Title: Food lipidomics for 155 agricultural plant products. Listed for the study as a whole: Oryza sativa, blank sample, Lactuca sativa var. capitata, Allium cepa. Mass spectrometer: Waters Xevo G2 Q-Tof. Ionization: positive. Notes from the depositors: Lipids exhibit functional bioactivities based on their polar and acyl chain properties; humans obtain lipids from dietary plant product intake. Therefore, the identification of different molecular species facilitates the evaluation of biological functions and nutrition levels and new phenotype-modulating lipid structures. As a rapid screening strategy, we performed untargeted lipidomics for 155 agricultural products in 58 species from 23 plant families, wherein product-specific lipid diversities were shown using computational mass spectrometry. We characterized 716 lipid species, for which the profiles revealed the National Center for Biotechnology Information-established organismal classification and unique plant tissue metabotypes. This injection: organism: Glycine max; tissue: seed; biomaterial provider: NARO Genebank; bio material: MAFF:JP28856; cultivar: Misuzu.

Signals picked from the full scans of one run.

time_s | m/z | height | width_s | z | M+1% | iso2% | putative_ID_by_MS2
13 | 365.105 | 1.0e4 | 2 | - | - | - |
14 | 283.093 | 2.3e3 | 6 | - | - | - |
15 | 455.074 | 1.9e4 | 4 | 1 | 25 | - |
15 | 485.083 | 4.4e3 | 4 | - | - | - |
16 | 104.107 | 8.4e4 | 5 | 1 | 7 | - |
16 | 118.087 | 3.1e4 | 7 | 1 | 5 | - |
16 | 433.112 | 1.0e4 | 8 | - | - | - |
16 | 156.042 | 8.8e3 | 4 | 1 | 6 | - |
16 | 138.055 | 5.0e3 | 4 | - | - | - |
16 | 151.097 | 4.0e3 | 6 | - | - | - |
16 | 130.159 | 3.9e3 | 7 | - | - | - |
16 | 325.113 | 3.3e3 | 6 | - | - | - |
17 | 195.125 | 3.9e3 | 7 | - | - | - |
17 | 136.062 | 3.9e3 | 5 | - | - | - |
17 | 188.071 | 3.6e3 | 6 | - | - | - |
18 | 175.119 | 1.2e4 | 7 | - | - | - |
18 | 293.021 | 8.1e3 | 5 | 1 | 21 | - |
18 | 365.105 | 6.7e3 | 5 | - | - | - |
18 | 205.096 | 4.2e3 | 9 | - | - | - |
20 | 417.118 | 8.1e3 | 8 | 1 | 14 | - |
20 | 268.104 | 7.9e3 | 5 | - | - | - |
21 | 255.066 | 4.1e4 | 6 | 1 | 15 | - |
21 | 285.077 | 5.4e3 | 8 | - | - | - |
21 | 440.250 | 2.6e3 | 6 | - | - | - |
21 | 171.150 | 4.7e3 | 9 | - | - | - |
21 | 169.085 | 2.9e3 | 9 | - | - | - |
23 | 271.061 | 1.5e4 | 7 | 1 | 13 | - |
25 | 144.983 | 3.4e3 | 59 | - | - | - |
27 | 228.196 | 6.1e3 | 6 | - | - | - |
27 | 228.197 | 5.7e3 | 8 | - | - | - |
33 | 1069.553 | 2.7e3 | 6 | - | - | - |
36 | 155.107 | 2.8e3 | 2 | - | - | - |
39 | 227.128 | 3.0e3 | 31 | - | - | - |
43 | 227.130 | 2.8e3 | 3 | - | - | - |
47 | 279.158 | 3.0e3 | 6 | - | - | - |
48 | 227.130 | 2.4e3 | 3 | - | - | - |
49 | 183.102 | 2.3e3 | 12 | - | - | - |
54 | 227.128 | 3.4e3 | 65 | 1 | 13 | - |
60 | 228.196 | 2.3e3 | 6 | - | - | - |
70 | 169.086 | 2.4e3 | 8 | - | - | - |
75 | 149.931 | 2.6e3 | 38 | - | - | - |
78 | 267.170 | 4.5e3 | 5 | - | - | - |
79 | 279.159 | 1.2e4 | 8 | 1 | 18 | - |
79 | 205.087 | 4.4e3 | 7 | 1 | 16 | - |
80 | 149.024 | 6.9e3 | 8 | - | - | - |
85 | 518.322 | 9.6e3 | 4 | 1 | 29 | 5 |
90 | 277.215 | 2.4e3 | 5 | - | - | - |
90 | 279.232 | 4.9e3 | 5 | 1 | 26 | - |
92 | 205.087 | 2.4e3 | 17 | - | - | - |
92 | 295.226 | 3.0e3 | 8 | - | - | - |
101 | 542.319 | 3.4e3 | 4 | - | - | - |
102 | 520.338 | 1.3e5 | 4 | 1 | 30 | 6 | LPC 18:2, C26H50NO7P [M+H]+
104 | 478.290 | 1.0e4 | 4 | 1 | 22 | 6 |
107 | 496.337 | 5.8e3 | 3 | 1 | 27 | 5 |
107 | 170.129 | 2.8e3 | 8 | - | - | - |
107 | 289.236 | 2.3e3 | 3 | - | - | - |
108 | 622.379 | 3.0e3 | 7 | 1 | 30 | - |
110 | 279.160 | 3.5e3 | 7 | - | - | - |
112 | 504.322 | 1.2e4 | 4 | 1 | 31 | - |
114 | 496.338 | 5.8e4 | 4 | 1 | 28 | 6 | LPC 16:0, C24H50NO7P [M+H]+
118 | 454.292 | 8.7e3 | 4 | 1 | 17 | - |
119 | 227.127 | 2.8e3 | 11 | - | - | - |
121 | 522.355 | 1.7e4 | 4 | 1 | 29 | 8 | LPC 18:1, C26H52NO7P [M+H]+
124 | 674.439 | 3.3e3 | 6 | - | - | - |
124 | 279.159 | 3.5e3 | 49 | - | - | - |
128 | 336.326 | 3.5e3 | 3 | 1 | 23 | - |
128 | 324.289 | 1.1e4 | 4 | 1 | 22 | - |
130 | 255.230 | 4.6e3 | 4 | - | - | - |
131 | 566.381 | 4.2e5 | 4 | 1 | 32 | 7 |
131 | 588.364 | 8.2e3 | 4 | 1 | 32 | - |
131 | 604.338 | 2.4e3 | 4 | - | - | - |
131 | 1060.679 | 4.0e3 | 3 | - | - | - |
132 | 512.334 | 1.2e4 | 3 | 1 | 25 | 5 |
132 | 383.315 | 9.3e3 | 3 | - | - | - |
140 | 300.289 | 2.5e3 | 3 | - | - | - |
140 | 355.279 | 3.0e3 | 2 | - | - | - |
140 | 372.309 | 4.7e3 | 3 | - | - | - |
141 | 377.265 | 4.3e3 | 3 | 1 | 30 | - |
142 | 183.102 | 2.4e3 | 3 | - | - | - |
144 | 524.370 | 2.0e4 | 4 | 1 | 28 | 5 | LPC 18:0, C26H54NO7P [M+H]+
145 | 256.263 | 3.7e3 | 4 | - | - | - |
148 | 227.129 | 3.1e3 | 27 | - | - | - |
148 | 326.306 | 2.4e3 | 3 | - | - | - |
159 | 282.280 | 2.4e3 | 4 | - | - | - |
162 | 591.425 | 4.2e3 | 3 | 1 | 44 | - |
162 | 814.555 | 3.2e3 | 9 | 1 | 50 | - |
164 | 147.932 | 2.4e3 | 67 | - | - | - |
166 | 169.087 | 2.7e3 | 108 | - | - | - |
166 | 227.129 | 2.7e3 | 62 | - | - | - |
166 | 228.196 | 8.1e3 | 3 | - | - | - |
173 | 279.159 | 3.1e3 | 4 | - | - | - |
175 | 228.196 | 7.4e3 | 4 | 1 | 14 | - |
176 | 284.295 | 1.2e4 | 3 | 1 | 22 | - |
179 | 796.545 | 1.3e4 | 6 | 1 | 51 | - |
179 | 794.529 | 3.1e3 | 5 | 1 | 50 | - |
179 | 812.538 | 4.7e3 | 5 | - | - | - |
179 | 813.531 | 2.8e3 | 4 | - | - | - |
181 | 310.309 | 2.4e3 | 3 | 1 | 33 | - |
183 | 149.932 | 2.7e3 | 65 | - | - | - |
185 | 578.439 | 5.7e3 | 3 | 1 | 32 | - |
185 | 583.394 | 5.4e3 | 3 | 1 | 37 | - |
187 | 709.478 | 2.8e3 | 6 | 1 | 43 | - |
188 | 336.325 | 2.8e3 | 3 | - | - | - |
189 | 772.544 | 4.2e3 | 7 | 1 | 42 | - |
190 | 798.561 | 4.8e4 | 7 | 1 | 49 | - | C44H81NO9P+
190 | 814.556 | 1.8e4 | 7 | 1 | 47 | 16 |
191 | 796.546 | 2.3e4 | 5 | 1 | 46 | - |
193 | 391.284 | 1.3e5 | 8 | 1 | 28 | 4 |
193 | 149.025 | 1.0e4 | 10 | 1 | 9 | - |
193 | 279.159 | 7.4e3 | 12 | 1 | 16 | - |
193 | 413.266 | 5.7e3 | 8 | 1 | 26 | - |
193 | 429.241 | 3.3e3 | 8 | - | - | - |
193 | 261.150 | 2.8e3 | 8 | - | - | - |
193 | 167.036 | 2.7e3 | 10 | - | - | - |
193 | 450.346 | 2.5e3 | 7 | - | - | - |
194 | 800.572 | 1.0e4 | 9 | 1 | 38 | 6 |
194 | 738.506 | 3.9e3 | 6 | - | - | - |
194 | 449.337 | 2.9e3 | 10 | - | - | - |
194 | 436.338 | 2.8e3 | 9 | 1 | 22 | - |
196 | 371.315 | 9.1e3 | 9 | 1 | 25 | - |
196 | 592.455 | 6.9e3 | 4 | - | - | - |
197 | 597.418 | 3.7e3 | 5 | - | - | - |
200 | 774.561 | 1.8e4 | 7 | 1 | 46 | 19 |
200 | 790.558 | 8.8e3 | 5 | 1 | 39 | - |
200 | 872.523 | 5.2e3 | 5 | 1 | 54 | - |
201 | 580.455 | 4.6e4 | 6 | 1 | 36 | 7 |
201 | 383.366 | 1.6e4 | 7 | - | - | - |
201 | 429.371 | 1.1e4 | 4 | 1 | 30 | - |
201 | 772.543 | 7.7e3 | 7 | 1 | 54 | - |
201 | 585.410 | 7.3e3 | 4 | - | - | - |
203 | 798.559 | 4.1e4 | 7 | 1 | 51 | - | C44H80NO9P [M+H]+
203 | 714.500 | 4.4e3 | 6 | - | - | - |
205 | 592.455 | 2.0e4 | 8 | - | - | - |
207 | 338.341 | 1.8e5 | 9 | 1 | 26 | - |
207 | 756.527 | 2.5e3 | 11 | - | - | - |
210 | 594.471 | 8.6e4 | 7 | - | - | - |
210 | 874.540 | 5.0e4 | 5 | - | - | - | PI 36:5, C45H77O13P [M+NH4]+
210 | 397.383 | 3.2e4 | 11 | - | - | - |
210 | 599.426 | 6.1e3 | 8 | - | - | - |
212 | 775.565 | 2.6e3 | 8 | - | - | - |
214 | 419.314 | 3.6e4 | 14 | 1 | 31 | 5 |
215 | 724.489 | 3.3e4 | 6 | - | - | - | C40H71NO8P+
215 | 726.490 | 4.5e3 | 10 | - | - | - |
215 | 752.519 | 3.1e3 | 14 | - | - | - |
216 | 399.346 | 8.4e3 | 14 | 1 | 30 | - |
218 | 778.534 | 3.6e5 | 6 | 1 | 50 | 14 | PC 36:6, C44H76NO8P [M+H]+
218 | 954.612 | 3.7e4 | 7 | 1 | 59 | - |
218 | 740.521 | 2.4e4 | 9 | - | - | - |
218 | 757.545 | 2.9e3 | 11 | - | - | - |
220 | 850.539 | 1.2e5 | 8 | 1 | 49 | - |
220 | 834.518 | 1.4e4 | 8 | - | - | - |
220 | 574.492 | 3.8e3 | 6 | - | - | - |
220 | 803.595 | 2.9e3 | 8 | - | - | - |
220 | 742.524 | 2.9e3 | 9 | - | - | - |
220 | 433.328 | 2.4e3 | 17 | - | - | - |
222 | 599.500 | 7.2e3 | 10 | - | - | - |
222 | 738.494 | 4.5e3 | 8 | - | - | - |
224 | 754.534 | 3.1e4 | 6 | 1 | 49 | 10 |
224 | 762.522 | 1.8e4 | 6 | 1 | 40 | - |
224 | 767.529 | 5.1e3 | 12 | - | - | - |
226 | 726.503 | 2.4e5 | 8 | 1 | 47 | - |
226 | 956.716 | 7.2e3 | 10 | - | - | - |
226 | 729.511 | 7.1e3 | 12 | - | - | - |
228 | 788.537 | 3.9e4 | 6 | 1 | 50 | - | PG 36:4, C42H75O10P [M+NH4]+
228 | 956.625 | 1.6e4 | 4 | - | - | - |
228 | 650.526 | 3.0e3 | 12 | - | - | - |
230 | 780.549 | 2.9e6 | 8 | 1 | 47 | 13 | PC 36:5, C44H78NO8P [M+H]+
230 | 852.554 | 4.0e5 | 8 | - | - | - | PI 34:2, C43H79O13P [M+NH4]+
230 | 835.528 | 9.7e4 | 12 | - | - | - | C43H79O13P [M+H]+
230 | 575.500 | 3.6e4 | 8 | 1 | 40 | 8 |
230 | 837.533 | 1.4e4 | 6 | - | - | - |
230 | 742.535 | 1.2e4 | 10 | 1 | 48 | 11 |
232 | 732.539 | 6.1e3 | 8 | - | - | - |
235 | 738.501 | 3.3e5 | 6 | 1 | 47 | 13 | PE 36:5, C41H72NO8P [M+H]+
235 | 702.501 | 8.4e4 | 6 | 1 | 40 | - | C38H73NO8P+
235 | 878.569 | 3.9e4 | 12 | - | - | - |
235 | 768.549 | 2.9e4 | 6 | 1 | 60 | - |
235 | 427.376 | 2.5e4 | 8 | 1 | 26 | - |
235 | 444.402 | 8.9e3 | 6 | - | - | - |
235 | 861.543 | 6.9e3 | 8 | - | - | - |
235 | 880.575 | 6.5e3 | 8 | - | - | - |
235 | 648.515 | 4.9e3 | 6 | - | - | - |
237 | 728.517 | 7.4e5 | 10 | 1 | 45 | 12 |
237 | 764.538 | 1.4e5 | 12 | - | - | - | PG 34:2, C40H75O10P [M+NH4]+
237 | 711.491 | 3.6e4 | 6 | - | - | - |
237 | 599.499 | 1.9e4 | 6 | 1 | 51 | - |
237 | 958.725 | 1.2e4 | 14 | 1 | 67 | - |
237 | 419.315 | 3.0e3 | 12 | - | - | - |
241 | 756.549 | 5.1e5 | 6 | 1 | 49 | 13 | C42H78NO8P [M+H]+
241 | 790.550 | 6.4e3 | 10 | - | - | - |
243 | 782.564 | 5.2e6 | 8 | 1 | 60 | 16 |
243 | 854.569 | 3.3e4 | 6 | - | - | - | PI 34:1, C43H81O13P [M+NH4]+
243 | 745.551 | 9.2e3 | 8 | 1 | 26 | - |
243 | 782.801 | 6.6e3 | 17 | - | - | - |
243 | 784.735 | 4.3e3 | 23 | - | - | - |
245 | 714.501 | 1.3e5 | 6 | 1 | 45 | 12 | PE 34:3, C39H72NO8P [M+H]+
245 | 840.614 | 7.5e3 | 14 | - | - | - |
247 | 740.517 | 1.1e6 | 6 | 1 | 45 | 12 | PE 36:4, C41H74NO8P [M+H]+
247 | 704.517 | 3.7e5 | 6 | 1 | 44 | 11 | C38H75NO8P+
247 | 770.564 | 2.9e4 | 10 | 1 | 47 | - |
247 | 687.491 | 2.7e4 | 6 | 1 | 45 | - |
247 | 575.500 | 1.9e4 | 10 | - | - | - |
247 | 794.572 | 4.2e3 | 15 | 1 | 48 | - |
247 | 703.507 | 3.1e3 | 8 | - | - | - |
249 | 766.555 | 8.1e3 | 6 | 1 | 37 | - |
249 | 960.740 | 6.0e3 | 19 | 1 | 56 | - |
249 | 808.579 | 5.4e3 | 6 | - | - | - |
251 | 730.533 | 1.1e5 | 8 | 1 | 46 | 20 | C40H77NO8P+
251 | 880.584 | 9.7e4 | 10 | 1 | 49 | - | PI 36:2, C45H83O13P [M+NH4]+
251 | 713.504 | 4.6e3 | 6 | - | - | - |
251 | 601.517 | 3.8e3 | 10 | - | - | - |
251 | 690.506 | 2.8e3 | 10 | - | - | - |
251 | 865.566 | 2.3e3 | 8 | - | - | - |
253 | 758.564 | 3.9e6 | 8 | 1 | 50 | 12 | PC 34:2, C42H80NO8P [M+H]+
253 | 816.616 | 8.5e3 | 8 | - | - | - |
253 | 758.789 | 5.4e3 | 8 | - | - | - |
253 | 759.079 | 2.9e3 | 10 | - | - | - |
255 | 416.361 | 3.5e4 | 6 | - | - | - |
257 | 784.579 | 2.0e6 | 10 | 1 | 46 | 13 |
257 | 792.570 | 1.8e4 | 12 | - | - | - |
257 | 411.359 | 7.1e3 | 10 | - | - | - |
257 | 784.885 | 4.9e3 | 6 | - | - | - |
257 | 786.499 | 3.3e3 | 8 | - | - | - |
259 | 716.518 | 1.1e6 | 8 | 1 | 17 | 11 | PE 34:2, C39H74NO8P [M+H]+
259 | 842.631 | 8.5e3 | 10 | - | - | - |
259 | 746.561 | 6.6e3 | 12 | 1 | 43 | - |
259 | 575.499 | 3.2e3 | 8 | - | - | - |
261 | 938.709 | 2.6e3 | 20 | 1 | 66 | - |
263 | 742.536 | 2.3e5 | 8 | 1 | 47 | 13 | PE 36:3, C41H76NO8P [M+H]+
263 | 810.597 | 4.0e4 | 8 | 1 | 48 | 13 |
263 | 706.536 | 2.8e4 | 8 | 1 | 39 | - |
263 | 756.550 | 3.4e3 | 20 | - | - | - |
265 | 772.583 | 8.9e4 | 8 | 1 | 48 | 12 | C43H82NO8P [M+H]+
265 | 734.566 | 6.2e4 | 10 | 1 | 39 | - |
265 | 882.603 | 1.7e4 | 8 | - | - | - |
265 | 943.739 | 1.3e4 | 12 | - | - | - |
267 | 631.512 | 8.9e3 | 8 | - | - | - |
267 | 391.283 | 7.8e3 | 158 | - | - | - |
267 | 962.756 | 5.2e3 | 24 | 1 | 57 | - |
267 | 769.559 | 2.4e3 | 6 | - | - | - |
269 | 760.583 | 4.7e5 | 8 | 1 | 47 | 13 | PC 34:1, C42H82NO8P [M+H]+
269 | 732.552 | 1.5e5 | 8 | 1 | 48 | - |
269 | 798.598 | 2.7e4 | 12 | 1 | 46 | - | C45H85NO8P+
269 | 715.525 | 9.6e3 | 12 | - | - | - |
269 | 737.507 | 6.2e3 | 8 | - | - | - |
269 | 818.644 | 2.9e3 | 12 | - | - | - |
269 | 604.539 | 2.7e3 | 10 | - | - | - |
269 | 748.585 | 2.3e3 | 14 | - | - | - |
271 | 730.537 | 1.0e4 | 10 | - | - | - |
271 | 430.378 | 6.7e3 | 6 | - | - | - |
271 | 429.373 | 4.2e3 | 6 | - | - | - |
274 | 944.751 | 3.3e4 | 8 | 1 | 64 | - |
274 | 940.720 | 1.6e4 | 14 | 1 | 66 | - |
274 | 985.769 | 2.3e3 | 10 | - | - | - |
276 | 718.535 | 7.6e4 | 8 | 1 | 46 | - | PE 34:1, C39H76NO8P [M+H]+
277 | 786.474 | 1.2e4 | 7 | - | - | - |
279 | 786.597 | 1.6e6 | 9 | 1 | 47 | 13 | C44H85NO8P+
279 | 808.578 | 1.0e4 | 9 | 1 | 44 | - |
279 | 844.651 | 9.0e3 | 9 | 1 | 51 | 13 |
281 | 787.450 | 2.3e3 | 18 | - | - | - |
283 | 744.550 | 1.3e5 | 6 | 1 | 50 | 13 |
283 | 812.613 | 4.1e4 | 10 | 1 | 55 | 15 | PC 38:3, C46H86NO8P [M+H]+
283 | 942.735 | 2.5e4 | 25 | 1 | 61 | - |
283 | 774.599 | 8.0e3 | 12 | 1 | 33 | - |
285 | 632.523 | 1.1e5 | 8 | 1 | 44 | - | DG 36:5, C39H66O5 [M+NH4]+
285 | 920.750 | 7.7e3 | 10 | 1 | 61 | - |
285 | 653.455 | 4.8e3 | 10 | - | - | - |
285 | 916.721 | 3.7e3 | 13 | 1 | 62 | - |
285 | 924.713 | 2.3e3 | 17 | - | - | - |
287 | 637.476 | 6.9e3 | 9 | - | - | - |
287 | 734.565 | 4.3e3 | 11 | - | - | - |
289 | 916.730 | 2.3e3 | 12 | - | - | - |
291 | 537.534 | 4.8e4 | 6 | 1 | 38 | - |
291 | 118.087 | 5.8e3 | 127 | - | - | - |
291 | 922.715 | 4.3e3 | 9 | - | - | - |
292 | 763.598 | 3.5e3 | 9 | - | - | - |
292 | 800.619 | 3.4e3 | 5 | - | - | - |
293 | 918.737 | 5.7e3 | 29 | - | - | - |
295 | 947.685 | 3.6e3 | 7 | - | - | - |
296 | 788.613 | 1.1e5 | 9 | 1 | 48 | 13 | PC 36:1, C44H86NO8P [M+H]+
296 | 944.751 | 3.8e4 | 11 | 1 | 59 | - | C57H102NO9+
296 | 608.523 | 3.5e4 | 7 | 1 | 44 | 10 |
296 | 940.718 | 7.9e3 | 14 | 1 | 50 | - |
296 | 927.743 | 6.0e3 | 9 | 1 | 34 | - |
296 | 873.694 | 4.3e3 | 9 | 1 | 81 | - |
296 | 613.480 | 3.1e3 | 7 | 1 | 42 | - |
296 | 985.772 | 2.3e3 | 12 | - | - | - |
298 | 959.740 | 2.8e3 | 31 | - | - | - |
300 | 816.649 | 1.3e4 | 9 | 1 | 54 | - |
300 | 936.651 | 4.8e3 | 7 | - | - | - |
300 | 956.716 | 2.3e3 | 10 | - | - | - |
302 | 634.539 | 3.5e5 | 10 | 1 | 46 | 11 |
302 | 639.495 | 1.4e4 | 10 | 1 | 53 | - |
302 | 655.465 | 9.3e3 | 10 | - | - | - |
302 | 746.570 | 8.9e3 | 11 | - | - | - |
302 | 648.554 | 4.1e3 | 13 | 1 | 57 | - |
302 | 662.573 | 2.8e3 | 10 | - | - | - |
304 | 617.513 | 1.0e4 | 10 | - | - | - |
304 | 599.502 | 9.7e3 | 8 | 1 | 34 | - |
306 | 674.534 | 1.4e5 | 6 | 1 | 51 | - |
306 | 925.728 | 1.7e4 | 9 | - | - | - |
306 | 695.465 | 3.4e3 | 9 | - | - | - |
308 | 814.630 | 3.9e4 | 11 | 1 | 44 | - | PC 38:2, C46H88NO8P [M+H]+
308 | 279.159 | 2.4e3 | 60 | - | - | - |
310 | 875.712 | 6.8e3 | 13 | 1 | 64 | - |
310 | 1016.745 | 3.6e3 | 7 | - | - | - |
310 | 934.732 | 2.3e3 | 17 | 1 | 49 | - |
310 | 392.287 | 2.3e3 | 121 | - | - | - |
311 | 928.757 | 1.5e4 | 11 | 1 | 62 | - |
311 | 772.584 | 7.3e3 | 5 | 1 | 52 | - |
311 | 919.740 | 3.6e3 | 27 | - | - | - |
311 | 949.698 | 3.0e3 | 13 | - | - | - |
313 | 922.710 | 2.3e4 | 9 | 1 | 60 | - |
313 | 950.682 | 5.3e3 | 7 | - | - | - |
315 | 610.538 | 1.9e5 | 9 | 1 | 41 | 10 | DG 34:2, C37H68O5 [M+NH4]+
315 | 680.477 | 1.7e4 | 7 | - | - | - | C42H67NO4P+
315 | 663.451 | 1.5e4 | 7 | 1 | 43 | - |
315 | 615.494 | 1.4e4 | 9 | - | - | - |
315 | 844.603 | 5.2e3 | 15 | 1 | 60 | 17 |
315 | 960.744 | 4.5e3 | 25 | 1 | 40 | - |
315 | 652.574 | 2.8e3 | 7 | - | - | - |
318 | 946.765 | 2.6e4 | 13 | 1 | 65 | - |
320 | 636.554 | 8.0e4 | 10 | 1 | 46 | 13 | DG 36:3, C39H70O5 [M+NH4]+
320 | 927.743 | 4.0e4 | 10 | - | - | - |
320 | 565.565 | 3.7e4 | 7 | - | - | - |
320 | 828.642 | 6.3e3 | 8 | 1 | 44 | 15 |
320 | 641.508 | 5.2e3 | 10 | - | - | - |
320 | 931.685 | 5.0e3 | 16 | - | - | - |
320 | 951.721 | 4.4e3 | 11 | - | - | - |
320 | 907.701 | 4.2e3 | 10 | 1 | 43 | - |
320 | 900.716 | 3.8e3 | 14 | - | - | - |
320 | 891.698 | 3.8e3 | 7 | 1 | 54 | - |
320 | 947.668 | 2.9e3 | 14 | - | - | - |
320 | 149.023 | 2.3e3 | 57 | - | - | - |
322 | 970.767 | 4.6e3 | 17 | 1 | 66 | - |
324 | 676.548 | 3.1e5 | 8 | 1 | 46 | 13 | C41H74NO6+
324 | 1017.758 | 2.3e4 | 6 | 1 | 61 | - |
324 | 717.576 | 1.5e4 | 8 | - | - | - |
324 | 1000.730 | 9.8e3 | 6 | 1 | 60 | - |
324 | 788.614 | 7.3e3 | 12 | - | - | - |
324 | 697.478 | 4.5e3 | 10 | - | - | - |
324 | 601.514 | 4.4e3 | 8 | - | - | - |
327 | 920.749 | 8.6e3 | 8 | 1 | 59 | - |
327 | 877.721 | 3.9e3 | 10 | - | - | - |
327 | 1022.711 | 2.6e3 | 9 | - | - | - |
329 | 844.683 | 1.6e4 | 7 | 1 | 56 | - | C48H93NO10 [M+H]+
329 | 866.671 | 2.9e3 | 10 | - | - | - |
330 | 924.724 | 1.2e5 | 16 | 1 | 65 | - | C57H98NO8+
330 | 965.752 | 6.5e3 | 12 | 1 | 74 | - |
330 | 789.635 | 2.8e3 | 12 | 1 | 26 | - |
332 | 940.725 | 4.3e3 | 4 | 1 | 72 | - |
332 | 946.655 | 2.3e3 | 16 | - | - | - |
335 | 922.761 | 1.0e4 | 9 | - | - | - |
335 | 852.668 | 5.5e3 | 14 | - | - | - |
335 | 419.314 | 3.4e3 | 154 | - | - | - |
336 | 842.659 | 4.4e4 | 10 | 1 | 58 | 16 | PC 40:2, C48H92NO8P [M+H]+
336 | 612.554 | 1.2e4 | 10 | 1 | 41 | - | DG 34:1, C37H70O5 [M+NH4]+
336 | 893.716 | 7.3e3 | 10 | 1 | 37 | - |
338 | 926.740 | 2.7e5 | 19 | 1 | 64 | - | C57H100NO8+
338 | 948.780 | 1.6e4 | 10 | 1 | 56 | - |
338 | 993.756 | 1.2e4 | 8 | 1 | 76 | 23 |
338 | 967.765 | 1.2e4 | 14 | 1 | 81 | - |
338 | 976.731 | 7.9e3 | 8 | 1 | 69 | 29 |
338 | 909.710 | 3.0e3 | 22 | 1 | 65 | - |
338 | 891.701 | 2.9e3 | 18 | - | - | - |
341 | 652.549 | 1.0e5 | 8 | - | - | - | C39H74NO6+
341 | 1019.775 | 7.4e4 | 10 | 1 | 64 | 20 |
341 | 1002.747 | 3.4e4 | 6 | 1 | 64 | - |
341 | 800.612 | 2.5e4 | 8 | - | - | - |
341 | 972.783 | 1.1e4 | 20 | 1 | 59 | - |
341 | 693.577 | 4.2e3 | 6 | - | - | - |
343 | 900.724 | 3.2e4 | 10 | 1 | 61 | - |
343 | 840.667 | 9.3e3 | 10 | - | - | - |
343 | 1024.725 | 4.9e3 | 8 | - | - | - |
343 | 876.721 | 2.5e3 | 15 | 1 | 78 | - |
343 | 914.725 | 2.4e3 | 15 | - | - | - |
345 | 678.565 | 1.7e5 | 6 | 1 | 48 | - | C41H76NO6+
345 | 638.571 | 4.1e4 | 10 | 1 | 42 | 12 | DG 36:2, C39H72O5 [M+NH4]+
345 | 719.590 | 7.4e3 | 8 | - | - | - |
345 | 872.635 | 3.1e3 | 31 | 1 | 74 | - |
347 | 931.696 | 1.7e4 | 8 | 1 | 59 | - |
347 | 947.674 | 5.6e3 | 10 | - | - | - |
349 | 869.705 | 4.2e3 | 13 | - | - | - |
349 | 940.758 | 3.1e3 | 18 | 1 | 94 | - |
351 | 974.796 | 1.8e4 | 15 | 1 | 76 | - |
351 | 907.714 | 1.3e4 | 13 | 1 | 32 | - |
351 | 790.650 | 3.0e3 | 8 | - | - | - |
353 | 995.773 | 5.6e4 | 10 | 1 | 65 | 21 |
353 | 854.682 | 3.4e4 | 8 | - | - | - |
353 | 978.747 | 3.0e4 | 8 | 1 | 72 | 26 | C57H105NO9P+
353 | 856.682 | 1.5e4 | 8 | - | - | - |
353 | 943.763 | 7.0e3 | 25 | - | - | - |
353 | 964.734 | 6.4e3 | 15 | 1 | 43 | 60 |
353 | 924.780 | 3.1e3 | 13 | - | - | - |
353 | 1000.736 | 2.6e3 | 13 | - | - | - |
355 | 928.755 | 4.9e5 | 8 | 1 | 59 | - | C57H102NO8+
355 | 969.781 | 2.1e4 | 10 | 1 | 70 | 28 |
355 | 933.707 | 7.2e3 | 27 | 1 | 83 | - |
355 | 814.626 | 6.6e3 | 8 | - | - | - |
355 | 893.713 | 5.9e3 | 8 | 1 | 78 | - |
